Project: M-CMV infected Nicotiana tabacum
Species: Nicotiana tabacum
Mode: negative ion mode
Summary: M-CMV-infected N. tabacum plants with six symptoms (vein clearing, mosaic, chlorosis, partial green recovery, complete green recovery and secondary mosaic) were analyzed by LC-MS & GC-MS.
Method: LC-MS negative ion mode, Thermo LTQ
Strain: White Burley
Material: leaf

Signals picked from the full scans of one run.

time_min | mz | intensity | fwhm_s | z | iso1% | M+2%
5.94 | 98.0 | 8.4e2 | 14 | - | - | -
5.95 | 351.1 | 3.2e3 | 3 | - | - | -
5.95 | 495.4 | 2.9e3 | 4 | - | - | -
5.95 | 731.0 | 2.0e3 | 4 | - | - | -
5.95 | 957.4 | 1.7e3 | 7 | - | - | -
5.95 | 879.6 | 1.7e3 | 8 | - | - | -
5.95 | 330.2 | 1.6e3 | 3 | - | - | -
5.95 | 613.3 | 1.5e3 | 3 | - | - | -
5.95 | 799.5 | 1.5e3 | 6 | - | - | -
5.95 | 197.2 | 1.3e3 | 12 | - | - | -
5.95 | 631.8 | 1.1e3 | 2 | - | - | -
5.95 | 539.5 | 1.0e3 | 8 | - | - | -
5.95 | 494.4 | 3.3e3 | 2 | - | - | -
5.95 | 527.6 | 3.0e3 | 3 | - | - | -
5.95 | 233.2 | 1.5e3 | 3 | - | - | -
5.95 | 849.8 | 1.0e3 | 5 | - | - | -
5.96 | 519.7 | 4.1e3 | 27 | - | - | -
5.96 | 232.2 | 2.3e3 | 8 | - | - | -
5.96 | 919.6 | 1.8e3 | 11 | - | - | -
5.96 | 934.9 | 1.8e3 | 6 | - | - | -
5.96 | 231.1 | 1.5e3 | 6 | - | - | -
5.96 | 630.8 | 1.4e3 | 4 | - | - | -
5.96 | 691.9 | 1.3e3 | 6 | - | - | -
5.96 | 170.2 | 1.1e3 | 9 | - | - | -
5.96 | 335.5 | 7.5e2 | 9 | - | - | -
5.97 | 562.7 | 4.0e3 | 7 | - | - | -
5.97 | 598.8 | 3.4e3 | 4 | - | - | -
5.97 | 595.5 | 2.8e3 | 21 | - | - | -
5.97 | 859.0 | 1.8e3 | 2 | - | - | -
5.97 | 597.6 | 1.4e3 | 10 | - | - | -
5.97 | 657.2 | 1.2e3 | 4 | - | - | -
5.97 | 582.7 | 1.0e3 | 4 | - | - | -
5.98 | 575.4 | 3.0e3 | 6 | 1 | 31 | -
5.98 | 887.7 | 2.2e3 | 4 | - | - | -
5.98 | 889.6 | 1.5e3 | 5 | - | - | -
5.98 | 286.5 | 1.3e3 | 4 | - | - | -
5.98 | 376.2 | 1.3e3 | 5 | - | - | -
5.98 | 769.6 | 1.2e3 | 6 | - | - | -
5.98 | 491.4 | 1.2e3 | 2 | - | - | -
5.98 | 382.7 | 1.1e3 | 2 | - | - | -
5.98 | 609.6 | 1.1e3 | 5 | - | - | -
5.98 | 585.6 | 9.6e2 | 3 | - | - | -
5.98 | 172.4 | 3.4e3 | 7 | - | - | -
5.98 | 806.8 | 2.6e3 | 2 | - | - | -
5.98 | 799.8 | 2.0e3 | 4 | - | - | -
5.98 | 956.8 | 2.0e3 | 5 | - | - | -
5.98 | 703.9 | 1.5e3 | 5 | - | - | -
5.98 | 932.7 | 1.2e3 | 7 | - | - | -
5.98 | 643.0 | 1.0e3 | 4 | - | - | -
5.99 | 861.3 | 2.3e3 | 8 | 1 | 72 | -
5.99 | 563.7 | 1.9e3 | 7 | - | - | -
5.99 | 407.5 | 1.8e3 | 5 | - | - | -
5.99 | 784.6 | 1.2e3 | 9 | - | - | -
6.00 | 241.3 | 4.6e3 | 3 | - | - | -
6.00 | 358.4 | 4.4e3 | 4 | - | - | -
6.00 | 356.7 | 4.1e3 | 4 | - | - | -
6.00 | 922.9 | 4.1e3 | 6 | - | - | -
6.00 | 352.4 | 3.5e3 | 5 | - | - | -
6.00 | 315.1 | 2.9e3 | 4 | - | - | -
6.00 | 825.0 | 2.3e3 | 2 | - | - | -
6.00 | 88.1 | 2.3e3 | 5 | - | - | -
6.00 | 134.1 | 1.7e3 | 5 | - | - | -
6.00 | 933.5 | 1.6e3 | 9 | - | - | -
6.00 | 507.0 | 1.5e3 | 4 | - | - | -
6.00 | 681.7 | 1.5e3 | 6 | - | - | -
6.00 | 757.6 | 1.4e3 | 11 | - | - | -
6.00 | 804.9 | 1.3e3 | 5 | - | - | -
6.00 | 487.4 | 1.2e3 | 5 | - | - | -
6.00 | 498.6 | 1.2e3 | 2 | - | - | -
6.00 | 811.5 | 9.2e2 | 5 | - | - | -
6.00 | 905.8 | 7.6e2 | 4 | - | - | -
6.01 | 431.5 | 2.6e3 | 3 | 1 | 31 | -
6.01 | 523.6 | 1.9e3 | 2 | - | - | -
6.01 | 727.8 | 1.7e3 | 8 | 1 | 40 | -
6.01 | 684.9 | 1.2e3 | 3 | - | - | -
6.01 | 947.5 | 8.6e2 | 5 | - | - | -
6.01 | 371.4 | 3.3e3 | 2 | - | - | -
6.01 | 929.4 | 1.9e3 | 3 | 1 | 41 | -
6.01 | 398.5 | 1.8e3 | 7 | - | - | -
6.01 | 438.6 | 1.8e3 | 7 | - | - | -
6.01 | 611.7 | 1.3e3 | 8 | - | - | -
6.01 | 885.5 | 1.2e3 | 4 | - | - | -
6.01 | 392.3 | 9.7e2 | 3 | - | - | -
6.01 | 195.1 | 8.8e2 | 4 | - | - | -
6.01 | 626.7 | 7.4e2 | 3 | - | - | -
6.02 | 659.1 | 4.8e3 | 8 | - | - | -
6.02 | 951.4 | 1.8e3 | 6 | - | - | -
6.02 | 365.5 | 1.7e3 | 7 | - | - | -
6.02 | 443.4 | 1.4e3 | 5 | - | - | -
6.02 | 921.1 | 1.4e3 | 6 | - | - | -
6.02 | 928.4 | 1.3e3 | 3 | - | - | -
6.02 | 606.0 | 1.3e3 | 6 | - | - | -
6.02 | 305.3 | 1.3e3 | 7 | - | - | -
6.02 | 567.1 | 1.3e3 | 5 | - | - | -
6.02 | 605.2 | 1.2e3 | 4 | - | - | -
6.02 | 769.2 | 1.1e3 | 4 | - | - | -
6.02 | 971.6 | 1.0e3 | 3 | - | - | -
6.02 | 902.6 | 9.0e2 | 4 | - | - | -
6.03 | 717.1 | 3.5e3 | 3 | - | - | -
6.03 | 669.3 | 2.3e3 | 3 | - | - | -
6.03 | 806.0 | 2.3e3 | 3 | - | - | -
6.03 | 424.5 | 1.9e3 | 11 | - | - | -
6.03 | 711.1 | 1.8e3 | 2 | - | - | -
6.03 | 734.9 | 1.6e3 | 4 | - | - | -
6.03 | 390.3 | 9.7e2 | 4 | - | - | -
6.03 | 191.2 | 9.2e2 | 10 | - | - | -
6.04 | 887.3 | 4.4e3 | 12 | - | - | -
6.04 | 349.6 | 2.9e3 | 3 | - | - | -
6.04 | 415.4 | 2.3e3 | 6 | - | - | -
6.04 | 449.6 | 1.1e3 | 3 | - | - | -
6.04 | 800.7 | 1.1e3 | 8 | - | - | -
6.04 | 462.6 | 9.8e2 | 7 | - | - | -
6.04 | 209.1 | 8.4e2 | 3 | - | - | -
6.04 | 372.7 | 3.0e3 | 6 | - | - | -
6.04 | 891.2 | 2.3e3 | 6 | - | - | -
6.04 | 90.1 | 2.1e3 | 13 | - | - | -
6.04 | 915.6 | 1.9e3 | 3 | - | - | -
6.04 | 341.4 | 1.8e3 | 3 | - | - | -
6.04 | 416.3 | 1.8e3 | 4 | - | - | -
6.04 | 307.4 | 1.4e3 | 3 | - | - | -
6.04 | 412.6 | 1.0e3 | 4 | - | - | -
6.04 | 267.3 | 9.8e2 | 9 | - | - | -
6.04 | 366.7 | 7.6e2 | 3 | - | - | -
6.05 | 918.4 | 2.1e3 | 7 | - | - | -
6.05 | 567.6 | 2.1e3 | 2 | - | - | -
6.05 | 745.0 | 1.7e3 | 2 | - | - | -
6.05 | 610.7 | 1.7e3 | 7 | - | - | -
6.05 | 780.6 | 1.7e3 | 14 | - | - | -
6.05 | 665.7 | 1.7e3 | 3 | - | - | -
6.05 | 707.7 | 1.6e3 | 5 | - | - | -
6.05 | 889.2 | 1.3e3 | 4 | - | - | -
6.05 | 200.3 | 1.2e3 | 6 | - | - | -
6.05 | 738.8 | 9.6e2 | 3 | - | - | -
6.05 | 529.7 | 9.4e2 | 8 | - | - | -
6.05 | 678.7 | 8.4e2 | 5 | - | - | -
6.05 | 677.8 | 7.8e2 | 3 | - | - | -
6.05 | 555.6 | 7.2e2 | 4 | - | - | -
6.06 | 400.5 | 3.3e3 | 7 | - | - | -
6.06 | 670.8 | 1.7e3 | 11 | - | - | -
6.06 | 944.1 | 1.6e3 | 7 | - | - | -
6.06 | 931.8 | 1.2e3 | 4 | - | - | -
6.06 | 880.8 | 1.2e3 | 5 | 1 | 60 | -
6.06 | 958.3 | 1.1e3 | 6 | - | - | -
6.06 | 132.0 | 9.4e2 | 8 | - | - | -
6.06 | 441.5 | 8.5e2 | 3 | - | - | -
6.06 | 579.5 | 7.3e2 | 4 | - | - | -
6.07 | 393.3 | 3.5e3 | 4 | - | - | -
6.07 | 537.5 | 2.8e3 | 14 | - | - | -
6.07 | 709.6 | 2.7e3 | 7 | - | - | -
6.07 | 259.4 | 2.4e3 | 4 | - | - | -
6.07 | 821.7 | 2.3e3 | 11 | - | - | -
6.07 | 639.7 | 2.0e3 | 12 | - | - | -
6.07 | 918.8 | 2.0e3 | 6 | - | - | -
6.07 | 298.5 | 1.9e3 | 2 | - | - | -
6.07 | 802.9 | 1.9e3 | 5 | - | - | -
6.07 | 369.5 | 1.6e3 | 2 | - | - | -
6.07 | 271.3 | 1.5e3 | 2 | - | - | -
6.07 | 515.5 | 1.3e3 | 7 | - | - | -
6.07 | 401.3 | 3.4e3 | 4 | - | - | -
6.07 | 106.3 | 2.8e3 | 4 | - | - | -
6.07 | 144.3 | 2.6e3 | 5 | - | - | -
6.07 | 899.0 | 2.1e3 | 4 | - | - | -
6.07 | 364.5 | 2.1e3 | 6 | - | - | -
6.07 | 477.6 | 1.8e3 | 12 | - | - | -
6.07 | 577.4 | 1.6e3 | 10 | - | - | -
6.07 | 812.9 | 1.2e3 | 7 | - | - | -
6.07 | 972.8 | 9.8e2 | 6 | - | - | -
6.07 | 843.0 | 9.2e2 | 4 | - | - | -
6.08 | 873.0 | 2.7e3 | 4 | - | - | -
6.08 | 845.1 | 2.2e3 | 4 | - | - | -
6.08 | 950.8 | 1.6e3 | 4 | - | - | -
6.08 | 411.9 | 1.4e3 | 3 | - | - | -
6.08 | 250.3 | 1.3e3 | 8 | - | - | -
6.08 | 465.6 | 1.2e3 | 6 | - | - | -
6.08 | 478.5 | 1.0e3 | 4 | - | - | -
6.08 | 493.5 | 8.7e2 | 2 | - | - | -
6.08 | 585.6 | 6.6e2 | 4 | - | - | -
6.10 | 423.5 | 4.8e3 | 10 | - | - | -
6.10 | 967.4 | 2.7e3 | 10 | - | - | -
6.10 | 913.4 | 2.4e3 | 11 | - | - | -
6.10 | 824.6 | 1.8e3 | 6 | - | - | -
6.10 | 464.6 | 1.7e3 | 4 | - | - | -
6.10 | 355.0 | 1.5e3 | 6 | - | - | -
6.10 | 836.8 | 1.4e3 | 8 | - | - | -
6.10 | 855.7 | 1.1e3 | 7 | - | - | -
6.10 | 399.3 | 1.0e3 | 3 | - | - | -
6.10 | 668.6 | 2.4e3 | 4 | - | - | -
6.10 | 175.1 | 1.7e3 | 7 | - | - | -
6.10 | 983.5 | 1.4e3 | 3 | - | - | -
6.10 | 826.8 | 1.3e3 | 4 | - | - | -
6.10 | 890.5 | 1.3e3 | 5 | - | - | -
6.10 | 878.8 | 1.3e3 | 7 | - | - | -
6.10 | 989.6 | 1.2e3 | 4 | - | - | -
6.10 | 782.6 | 1.1e3 | 4 | - | - | -
6.10 | 770.4 | 9.5e2 | 9 | - | - | -
6.10 | 280.4 | 7.1e2 | 3 | - | - | -
6.10 | 964.7 | 6.9e2 | 4 | - | - | -
6.11 | 698.6 | 4.5e3 | 7 | - | - | -
6.11 | 853.6 | 3.3e3 | 3 | 1 | 28 | 26
6.11 | 729.9 | 3.3e3 | 3 | - | - | -
6.11 | 943.0 | 2.2e3 | 7 | - | - | -
6.11 | 609.5 | 1.5e3 | 3 | - | - | -
6.11 | 897.5 | 1.2e3 | 3 | - | - | -
6.11 | 738.9 | 1.1e3 | 3 | - | - | -
6.11 | 894.8 | 9.6e2 | 6 | - | - | -
6.12 | 831.0 | 3.9e3 | 4 | - | - | -
6.12 | 409.5 | 3.7e3 | 6 | 1 | 31 | -
6.12 | 927.5 | 3.3e3 | 13 | - | - | -
6.12 | 912.4 | 3.3e3 | 6 | 1 | 71 | -
6.12 | 114.1 | 1.9e3 | 3 | - | - | -
6.12 | 898.0 | 1.5e3 | 4 | - | - | -
6.12 | 973.4 | 1.4e3 | 6 | - | - | -
6.12 | 945.1 | 1.4e3 | 4 | - | - | -
6.12 | 681.7 | 1.4e3 | 3 | - | - | -
6.12 | 341.5 | 9.7e2 | 4 | - | - | -
6.12 | 704.8 | 9.4e2 | 5 | - | - | -
6.12 | 497.5 | 8.0e2 | 4 | - | - | -
6.12 | 214.3 | 7.8e2 | 3 | - | - | -
6.12 | 237.2 | 7.3e2 | 5 | - | - | -
6.12 | 883.6 | 6.7e2 | 5 | - | - | -
6.12 | 667.4 | 4.1e3 | 4 | - | - | -
6.12 | 367.5 | 3.5e3 | 3 | - | - | -
6.12 | 113.0 | 3.4e3 | 55 | - | - | -
6.12 | 641.7 | 1.9e3 | 12 | - | - | -
6.12 | 901.4 | 1.8e3 | 4 | - | - | -
6.12 | 803.8 | 1.8e3 | 7 | - | - | -
6.12 | 919.8 | 1.5e3 | 7 | - | - | -
6.12 | 232.2 | 1.3e3 | 9 | - | - | -
6.12 | 885.5 | 1.1e3 | 10 | - | - | -
6.12 | 583.4 | 8.4e2 | 4 | - | - | -
6.12 | 384.5 | 7.5e2 | 4 | - | - | -
6.13 | 859.7 | 4.3e3 | 9 | - | - | -
6.13 | 643.3 | 2.9e3 | 3 | - | - | -
6.13 | 965.6 | 2.2e3 | 4 | 1 | 69 | -
6.13 | 270.5 | 1.9e3 | 4 | - | - | -
6.13 | 439.5 | 1.6e3 | 2 | - | - | -
6.13 | 797.7 | 1.6e3 | 10 | - | - | -
6.13 | 687.6 | 1.5e3 | 2 | - | - | -
6.13 | 623.6 | 1.4e3 | 8 | - | - | -
6.13 | 731.0 | 1.2e3 | 4 | - | - | -
6.13 | 657.1 | 1.2e3 | 5 | - | - | -
6.13 | 822.7 | 9.8e2 | 3 | - | - | -
6.13 | 680.5 | 8.1e2 | 3 | - | - | -
6.13 | 600.5 | 7.8e2 | 3 | - | - | -
6.13 | 212.2 | 7.3e2 | 3 | - | - | -
6.13 | 392.5 | 6.8e2 | 4 | - | - | -
6.14 | 337.5 | 2.1e3 | 2 | - | - | -
6.14 | 781.3 | 2.0e3 | 4 | - | - | -
6.14 | 934.4 | 1.7e3 | 3 | - | - | -
6.14 | 396.9 | 1.5e3 | 2 | - | - | -
6.14 | 928.5 | 1.5e3 | 5 | - | - | -
6.14 | 411.6 | 1.3e3 | 2 | - | - | -
6.14 | 978.5 | 1.3e3 | 3 | - | - | -
6.14 | 623.9 | 1.2e3 | 5 | - | - | -
6.14 | 970.6 | 1.2e3 | 10 | - | - | -
6.14 | 301.2 | 1.1e3 | 5 | - | - | -
6.14 | 771.8 | 1.1e3 | 6 | - | - | -
6.14 | 361.4 | 9.2e2 | 4 | - | - | -
6.14 | 783.6 | 8.3e2 | 3 | - | - | -
6.14 | 679.9 | 7.1e2 | 4 | - | - | -
6.15 | 394.6 | 4.4e3 | 5 | - | - | -
6.15 | 805.4 | 3.4e3 | 8 | 1 | 59 | -
6.15 | 650.9 | 2.3e3 | 6 | - | - | -
6.15 | 951.5 | 1.5e3 | 8 | - | - | -
6.15 | 851.9 | 1.4e3 | 5 | - | - | -
6.15 | 722.7 | 1.3e3 | 9 | - | - | -
6.15 | 808.3 | 1.2e3 | 3 | - | - | -
6.15 | 799.7 | 1.1e3 | 4 | - | - | -
6.15 | 195.1 | 9.4e2 | 4 | - | - | -
6.15 | 829.5 | 1.7e3 | 4 | - | - | -
6.15 | 857.2 | 1.6e3 | 4 | - | - | -
6.15 | 839.5 | 1.4e3 | 4 | - | - | -
6.15 | 233.2 | 1.2e3 | 10 | - | - | -
6.16 | 633.0 | 2.5e3 | 6 | - | - | -
6.16 | 779.7 | 2.4e3 | 5 | - | - | -
6.16 | 910.6 | 2.3e3 | 8 | - | - | -
6.16 | 134.3 | 2.0e3 | 3 | - | - | -
6.16 | 681.1 | 1.5e3 | 5 | - | - | -
6.16 | 207.2 | 1.0e3 | 5 | - | - | -
6.16 | 802.1 | 8.3e2 | 2 | - | - | -
6.16 | 126.0 | 7.8e2 | 5 | - | - | -
6.16 | 976.7 | 7.7e2 | 4 | - | - | -
6.17 | 837.9 | 2.0e3 | 4 | - | - | -
6.17 | 552.9 | 1.6e3 | 5 | - | - | -
6.17 | 901.8 | 1.3e3 | 4 | - | - | -
6.17 | 933.0 | 1.3e3 | 6 | - | - | -
6.17 | 724.8 | 1.2e3 | 2 | - | - | -
6.17 | 399.1 | 1.2e3 | 4 | - | - | -
6.17 | 852.8 | 9.6e2 | 3 | - | - | -
6.17 | 736.9 | 9.2e2 | 2 | - | - | -
6.17 | 479.6 | 8.5e2 | 5 | - | - | -
6.17 | 679.3 | 8.4e2 | 4 | - | - | -
6.18 | 860.7 | 3.6e3 | 7 | - | - | -
6.18 | 587.7 | 2.5e3 | 5 | 1 | 57 | -
6.18 | 862.6 | 2.3e3 | 5 | - | - | -
6.18 | 776.7 | 2.3e3 | 8 | - | - | -
6.18 | 706.7 | 1.1e3 | 3 | - | - | -
6.18 | 553.4 | 1.1e3 | 6 | - | - | -
6.18 | 994.6 | 9.3e2 | 5 | - | - | -
6.18 | 700.8 | 8.9e2 | 7 | - | - | -
6.18 | 714.6 | 3.1e3 | 8 | - | - | -
6.18 | 934.7 | 2.0e3 | 3 | - | - | -
6.18 | 913.8 | 1.7e3 | 3 | - | - | -
6.18 | 144.2 | 1.6e3 | 7 | - | - | -
6.18 | 315.1 | 1.4e3 | 4 | - | - | -
6.18 | 396.3 | 1.3e3 | 5 | - | - | -
6.18 | 431.5 | 1.1e3 | 7 | - | - | -
6.18 | 271.4 | 1.1e3 | 5 | - | - | -
6.19 | 752.8 | 2.7e3 | 2 | - | - | -
6.19 | 888.2 | 2.6e3 | 5 | - | - | -
6.19 | 633.6 | 1.3e3 | 4 | - | - | -
6.19 | 282.4 | 1.2e3 | 3 | - | - | -
6.19 | 669.7 | 1.2e3 | 7 | - | - | -
6.20 | 168.2 | 1.6e3 | 3 | - | - | -
6.20 | 169.1 | 1.6e3 | 22 | - | - | -
6.20 | 215.2 | 1.5e3 | 6 | - | - | -
6.20 | 957.6 | 1.4e3 | 8 | - | - | -
6.20 | 947.7 | 1.3e3 | 5 | - | - | -
6.20 | 739.7 | 1.1e3 | 8 | - | - | -
6.20 | 491.5 | 1.1e3 | 8 | - | - | -
6.21 | 709.5 | 3.6e3 | 6 | - | - | -
6.21 | 891.6 | 3.4e3 | 8 | 1 | 69 | -
6.21 | 710.6 | 2.8e3 | 4 | - | - | -
6.21 | 715.7 | 2.4e3 | 6 | - | - | -
6.21 | 758.6 | 2.4e3 | 4 | - | - | -
6.21 | 945.6 | 1.9e3 | 5 | 1 | 63 | -
6.21 | 680.7 | 1.8e3 | 4 | - | - | -
6.21 | 902.3 | 1.7e3 | 4 | 1 | 51 | -
6.21 | 811.5 | 1.7e3 | 4 | - | - | -
6.21 | 429.2 | 1.6e3 | 8 | - | - | -
6.21 | 665.4 | 1.6e3 | 4 | - | - | -
6.21 | 806.3 | 1.6e3 | 3 | - | - | -
6.21 | 782.8 | 1.5e3 | 6 | - | - | -
6.21 | 663.7 | 1.2e3 | 6 | - | - | -
6.21 | 170.3 | 1.2e3 | 5 | - | - | -
6.21 | 735.8 | 8.7e2 | 7 | - | - | -
6.21 | 643.0 | 3.9e3 | 3 | - | - | -
6.21 | 676.3 | 3.4e3 | 2 | 1 | 63 | -
6.21 | 400.6 | 3.2e3 | 5 | - | - | -
6.21 | 877.7 | 3.1e3 | 4 | - | - | -
6.21 | 711.7 | 3.1e3 | 5 | - | - | -
6.21 | 393.8 | 3.1e3 | 5 | - | - | -
6.21 | 596.6 | 2.8e3 | 3 | - | - | -
6.21 | 858.3 | 2.8e3 | 4 | 1 | 50 | -
6.21 | 869.7 | 2.8e3 | 7 | 1 | 54 | -
6.21 | 766.7 | 2.6e3 | 4 | - | - | -
6.21 | 796.7 | 2.5e3 | 7 | - | - | -
6.21 | 456.0 | 2.4e3 | 2 | - | - | -
6.21 | 666.8 | 2.2e3 | 4 | - | - | -
6.21 | 963.2 | 2.1e3 | 3 | - | - | -
6.21 | 867.5 | 2.1e3 | 4 | - | - | -
6.21 | 301.3 | 2.0e3 | 1 | - | - | -
6.21 | 153.1 | 1.9e3 | 22 | - | - | -
6.21 | 917.6 | 1.9e3 | 4 | - | - | -
6.21 | 326.5 | 1.8e3 | 2 | - | - | -
6.21 | 864.7 | 1.7e3 | 7 | - | - | -
6.21 | 395.4 | 1.7e3 | 4 | - | - | -
6.21 | 921.6 | 1.7e3 | 3 | - | - | -
6.21 | 968.7 | 1.4e3 | 3 | - | - | -
6.21 | 946.3 | 1.4e3 | 2 | - | - | -
6.21 | 427.2 | 1.4e3 | 4 | - | - | -
6.21 | 740.7 | 1.4e3 | 4 | - | - | -
6.21 | 501.4 | 1.2e3 | 3 | - | - | -
6.21 | 956.4 | 1.1e3 | 4 | - | - | -
6.21 | 973.6 | 1.1e3 | 4 | - | - | -
6.21 | 523.5 | 1.0e3 | 8 | - | - | -
6.21 | 879.7 | 8.8e2 | 5 | - | - | -
6.21 | 313.3 | 8.7e2 | 3 | - | - | -
6.21 | 424.7 | 8.3e2 | 5 | - | - | -
6.21 | 295.4 | 7.6e2 | 4 | - | - | -
6.21 | 930.8 | 7.5e2 | 4 | - | - | -
6.21 | 340.5 | 7.1e2 | 2 | - | - | -
6.21 | 895.6 | 6.8e2 | 6 | - | - | -
6.22 | 685.6 | 5.0e3 | 3 | 1 | 50 | 25
6.22 | 846.7 | 4.4e3 | 10 | - | - | -
6.22 | 750.8 | 3.7e3 | 4 | - | - | -
6.22 | 887.6 | 3.7e3 | 2 | - | - | -
6.22 | 890.1 | 3.4e3 | 2 | - | - | -
6.22 | 624.8 | 3.4e3 | 8 | - | - | -
6.22 | 415.3 | 3.4e3 | 2 | - | - | -
6.22 | 891.0 | 3.4e3 | 2 | - | - | -
6.22 | 889.2 | 3.3e3 | 3 | - | - | -
6.22 | 688.7 | 3.1e3 | 2 | - | - | -
6.22 | 733.7 | 2.9e3 | 6 | - | - | -
6.22 | 792.7 | 2.9e3 | 11 | - | - | -
6.22 | 803.7 | 2.8e3 | 5 | 1 | 61 | -
6.22 | 552.7 | 2.5e3 | 4 | - | - | -
6.22 | 181.1 | 2.4e3 | 12 | - | - | -
6.22 | 725.0 | 2.4e3 | 3 | - | - | -
6.22 | 625.8 | 2.3e3 | 9 | - | - | -
6.22 | 649.8 | 2.2e3 | 10 | - | - | -
6.22 | 265.2 | 2.2e3 | 7 | - | - | -
6.22 | 808.8 | 2.1e3 | 6 | - | - | -
6.22 | 865.6 | 1.8e3 | 7 | - | - | -
6.22 | 707.7 | 1.7e3 | 8 | - | - | -
6.22 | 867.9 | 1.7e3 | 3 | 1 | 69 | -
6.22 | 798.8 | 1.5e3 | 5 | - | - | -
6.22 | 929.4 | 1.4e3 | 11 | - | - | -
6.22 | 998.9 | 1.3e3 | 5 | - | - | -
6.22 | 965.1 | 1.3e3 | 2 | - | - | -
